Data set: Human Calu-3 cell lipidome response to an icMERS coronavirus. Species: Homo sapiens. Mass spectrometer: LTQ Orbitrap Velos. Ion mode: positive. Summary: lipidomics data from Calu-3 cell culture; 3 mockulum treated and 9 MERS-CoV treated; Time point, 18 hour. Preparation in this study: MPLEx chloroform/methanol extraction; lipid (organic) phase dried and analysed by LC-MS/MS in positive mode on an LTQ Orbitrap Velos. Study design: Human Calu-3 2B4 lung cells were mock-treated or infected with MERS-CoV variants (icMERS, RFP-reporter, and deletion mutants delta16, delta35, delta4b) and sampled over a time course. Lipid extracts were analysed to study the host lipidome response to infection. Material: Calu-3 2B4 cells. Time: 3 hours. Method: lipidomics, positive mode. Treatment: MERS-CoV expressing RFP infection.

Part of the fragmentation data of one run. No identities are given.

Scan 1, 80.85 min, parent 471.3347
267.1668:20 271.2744:34 281.2199:18 325.2089:17 329.3132:26 331.2499:19 339.2269:25 383.1313:21 387.3688:19 411.2821:67 413.3137:34 414.4022:21 453.4696:100 454.3759:37

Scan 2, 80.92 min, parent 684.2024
149.0448:29 207.0322:9 221.0845:40 225.0429:27 239.0954:15 266.9986:10 281.0511:17 285.0095:18 299.0612:10 341.0176:100 355.0699:63 359.0284:74 400.9837:14 429.0882:41

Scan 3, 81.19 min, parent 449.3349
85.0168:8 99.0123:13 141.1660:34 142.1295:18 289.0817:9 290.1379:23 291.2224:38 308.1180:11 389.1461:32 391.1664:18 403.3059:10 406.3587:8 431.4159:100 432.2988:27

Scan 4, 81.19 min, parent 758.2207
147.0655:15 149.0448:56 184.0733:100 221.0844:48 225.0432:21 239.0953:9 281.0512:86 299.0617:65 341.0175:60 344.9768:14 355.0699:43 359.0287:45 415.0369:56 429.0858:17

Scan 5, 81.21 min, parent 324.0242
222.9769:17 264.0032:43 264.9872:100

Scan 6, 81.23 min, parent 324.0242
138.0257:7 180.0275:11 181.0019:8 221.1452:8 249.2011:12 264.0054:96 264.9807:100 266.0611:34 278.2659:10 279.2016:8 280.1359:8 282.2270:9 306.2703:74 307.2278:34

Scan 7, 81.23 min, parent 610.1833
147.0656:10 149.0448:41 221.0843:63 239.0951:16 266.9994:37 281.0512:50 285.0098:77 297.3338:10 299.0619:32 344.9772:11 353.3968:10 355.0699:100 400.9842:39 418.9950:10

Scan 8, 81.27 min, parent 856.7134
183.9785:100 573.2740:12 574.5579:7 599.6438:13 600.6482:12 769.5862:11 771.6924:9 794.1229:6 796.7436:14 797.7459:45 798.6200:6 838.8690:28 839.7734:5 840.4122:5

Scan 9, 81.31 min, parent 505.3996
387.4630:11 423.1051:11 445.4026:30 446.4648:19 447.3639:21 449.3134:7 460.4134:7 461.4037:9 470.0270:9 487.4578:100 488.5010:24 496.8040:42 497.4278:10 499.5465:7

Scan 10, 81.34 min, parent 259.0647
124.1627:15 139.0350:15 147.0643:22 157.0695:24 173.2129:14 175.0187:31 177.2197:42 199.1604:54 212.2257:14 217.1207:72 224.2700:14 230.9824:19 241.2106:100 242.1724:38

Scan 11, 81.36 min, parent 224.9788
123.0461:5 137.1015:5 151.1074:10 165.0969:10 167.0919:5 168.1230:14 179.1445:15 183.0744:13 184.0277:9 189.0819:13 197.1404:6 207.1289:100 208.0716:13

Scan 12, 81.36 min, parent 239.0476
116.9680:27 117.9710:10 133.0857:4 138.0004:66 156.0112:7 162.0004:33 179.0270:100 180.0111:7 180.9951:44 182.1543:11 195.0354:9 196.0396:30 197.0408:77 222.1857:6

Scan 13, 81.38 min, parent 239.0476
133.0621:7 178.9751:100 180.0136:4 180.9966:7 182.1319:6 193.1407:5 196.0057:11 197.0099:48 221.1355:31 222.0425:9

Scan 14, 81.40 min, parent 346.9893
137.1284:13 186.9960:13 211.1849:12 235.2489:10 263.2588:9 265.0929:13 287.1950:24 289.2432:19 290.2882:9 304.0148:10 305.2512:11 310.2274:11 329.2978:100 330.2885:21

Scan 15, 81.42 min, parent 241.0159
111.0298:4 180.0763:6 181.0167:100 181.9914:76 182.9649:13 199.1665:9 223.2514:43

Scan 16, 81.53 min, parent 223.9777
110.0720:13 124.0845:31 152.1319:16 163.2127:13 163.9713:81 165.1374:12 166.1871:27 181.1930:32 182.1337:49 183.0302:44 196.1879:22 206.1335:100 207.2152:48 208.1072:15

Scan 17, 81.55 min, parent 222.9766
109.0627:9 124.9646:8 135.0944:8 152.9479:9 163.0127:25 165.0795:8 167.1148:14 177.1405:20 181.9638:27 187.0241:15 195.0603:11 205.1118:100 206.0133:11 207.0584:19

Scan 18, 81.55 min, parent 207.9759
93.0582:1 98.0961:1 100.8734:1 104.8867:1 123.9027:1 133.0081:1 166.0864:4 176.1342:1 190.1223:2 190.1600:1 207.9761:100

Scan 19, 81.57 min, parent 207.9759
58.0518:7 116.1540:61 135.0894:9 136.1106:28 148.0903:25 149.0891:8 151.1798:37 162.1592:27 165.0383:79 166.0910:62 166.9484:17 180.1667:46 190.2339:100 191.0749:88

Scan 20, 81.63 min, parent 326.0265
137.1315:5 183.1115:5 238.1443:6 265.1638:7 266.0140:100 267.0009:59 269.2336:5 283.2682:6 284.2482:8 285.1259:8 290.2579:4 307.3189:9 308.2750:37 309.2579:16

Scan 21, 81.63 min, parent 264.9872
221.9927:6 222.9770:100 223.9783:78 224.9790:26 247.2421:6 264.9872:85

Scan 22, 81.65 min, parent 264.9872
81.0852:4 95.1090:5 97.1198:4 135.0742:5 149.1615:8 151.1510:6 163.1637:5 205.1778:10 206.9971:10 219.2396:11 223.1412:5 247.2633:100 248.2818:6

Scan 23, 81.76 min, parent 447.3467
85.0481:21 99.0541:19 141.0350:85 148.9504:7 289.0831:100 307.1903:35 429.4977:5 431.1968:5

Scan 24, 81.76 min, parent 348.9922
94.0732:68 108.8738:84 162.1420:82 191.1461:74 213.8087:83 253.1536:88 271.1747:90 273.2240:100 297.7864:82 330.1078:82

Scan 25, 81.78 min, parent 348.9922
195.1583:21 211.1409:9 250.1342:8 253.2931:9 267.0518:15 289.1700:34 290.3463:11 291.2308:18 305.2394:18 306.0903:8 307.2338:13 330.3232:11 331.2767:100 340.2483:13

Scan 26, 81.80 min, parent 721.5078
184.0418:50 582.1343:28 627.0495:29 632.5171:19 636.0978:27 637.1352:21 661.4510:79 663.6077:51 686.8773:26 699.3022:20 702.7949:34 703.7053:100 704.6806:55 705.6990:19

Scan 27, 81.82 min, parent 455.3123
283.2211:15 315.2925:20 329.3390:20 367.2425:38 371.2347:34 373.1031:26 395.2247:53 396.2096:19 419.3076:14 420.3408:12 437.4372:100 438.3827:44 439.2898:12 446.9791:22

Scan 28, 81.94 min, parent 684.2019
149.0448:29 221.0842:50 223.0639:8 225.0429:26 239.0947:15 266.9981:9 281.0515:17 285.0096:19 299.0617:13 341.0175:100 355.0699:73 359.0283:77 400.9838:13 429.0880:35

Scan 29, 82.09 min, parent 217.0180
59.0092:10 111.0752:9 115.0056:13 139.9357:5 147.1827:8 155.1382:70 157.1373:100 158.0261:16 161.1390:5 172.1411:5 173.1077:72 175.0310:24 199.1046:86 200.2283:6

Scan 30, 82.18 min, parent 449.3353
85.1204:19 99.1005:14 141.0810:37 142.0858:18 289.1380:20 290.2020:32 291.1565:66 309.1973:23 364.9814:14 377.2009:10 389.3718:23 391.1800:38 431.4333:100 432.4531:28
